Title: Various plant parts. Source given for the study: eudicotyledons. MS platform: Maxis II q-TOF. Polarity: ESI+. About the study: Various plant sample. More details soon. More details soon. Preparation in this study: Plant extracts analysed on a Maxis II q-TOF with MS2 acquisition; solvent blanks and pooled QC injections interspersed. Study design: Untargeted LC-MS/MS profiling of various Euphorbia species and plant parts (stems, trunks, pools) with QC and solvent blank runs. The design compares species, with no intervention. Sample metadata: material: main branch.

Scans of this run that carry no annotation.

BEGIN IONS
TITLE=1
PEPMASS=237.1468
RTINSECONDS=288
107.049 100
108.053 5
121.073 5
123.118 5
136.074 4
149.060 78
149.092 5
163.108 9
181.080 34
195.968 5
200.088 5
204.974 5
210.059 4
212.889 4
END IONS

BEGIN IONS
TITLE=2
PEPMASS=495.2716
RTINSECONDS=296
119.084 6
147.080 31
193.089 10
225.126 6
251.142 6
253.122 6
267.172 14
277.156 8
295.168 38
296.172 6
313.179 100
314.182 21
331.191 7
495.275 95
END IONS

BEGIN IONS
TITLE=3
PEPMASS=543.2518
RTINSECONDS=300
133.085 3
187.074 2
292.151 7
335.155 4
360.161 3
361.157 4
378.174 9
379.167 52
380.173 11
397.179 2
529.389 2
543.251 100
END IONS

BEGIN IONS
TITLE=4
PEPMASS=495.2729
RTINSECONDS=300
147.079 34
193.088 8
225.126 8
249.162 8
251.142 8
267.173 19
277.156 8
285.184 8
295.168 43
296.170 10
313.179 96
314.182 23
331.191 9
495.274 100
END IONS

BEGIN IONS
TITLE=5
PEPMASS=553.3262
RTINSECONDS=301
108.094 20
147.083 26
149.091 24
161.098 32
267.173 40
277.150 25
295.165 74
313.175 21
314.172 34
357.182 73
363.233 28
433.231 21
434.222 100
435.224 30
END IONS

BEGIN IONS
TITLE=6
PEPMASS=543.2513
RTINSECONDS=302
133.086 4
187.074 2
209.123 2
292.155 3
335.165 3
361.157 3
378.170 13
379.169 38
379.207 5
380.171 9
381.166 2
529.364 2
529.386 2
543.253 100
END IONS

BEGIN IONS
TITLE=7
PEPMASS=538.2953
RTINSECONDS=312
147.080 20
253.120 9
267.173 24
277.157 7
295.168 69
296.168 13
313.177 19
329.189 10
339.175 10
356.188 21
357.185 100
358.191 20
521.274 29
522.277 9
END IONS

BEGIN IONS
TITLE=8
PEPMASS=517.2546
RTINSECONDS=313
335.160 7
353.172 64
354.174 13
517.257 100
END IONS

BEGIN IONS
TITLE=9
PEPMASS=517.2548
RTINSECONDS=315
335.163 6
353.171 57
354.173 13
517.256 100
END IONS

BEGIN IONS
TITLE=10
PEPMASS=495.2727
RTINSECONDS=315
119.087 4
147.079 21
267.170 12
277.157 5
285.182 5
295.169 26
296.171 5
313.178 100
314.180 22
331.192 6
495.273 73
END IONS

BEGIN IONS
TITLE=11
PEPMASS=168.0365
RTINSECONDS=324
93.070 15
97.103 9
105.033 12
109.062 6
120.940 6
124.081 8
125.093 6
126.091 9
127.055 9
151.008 100
151.074 9
151.096 20
152.031 9
168.036 32
END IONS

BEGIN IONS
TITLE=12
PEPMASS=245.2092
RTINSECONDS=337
73.031 23
91.041 100
115.079 8
133.085 17
END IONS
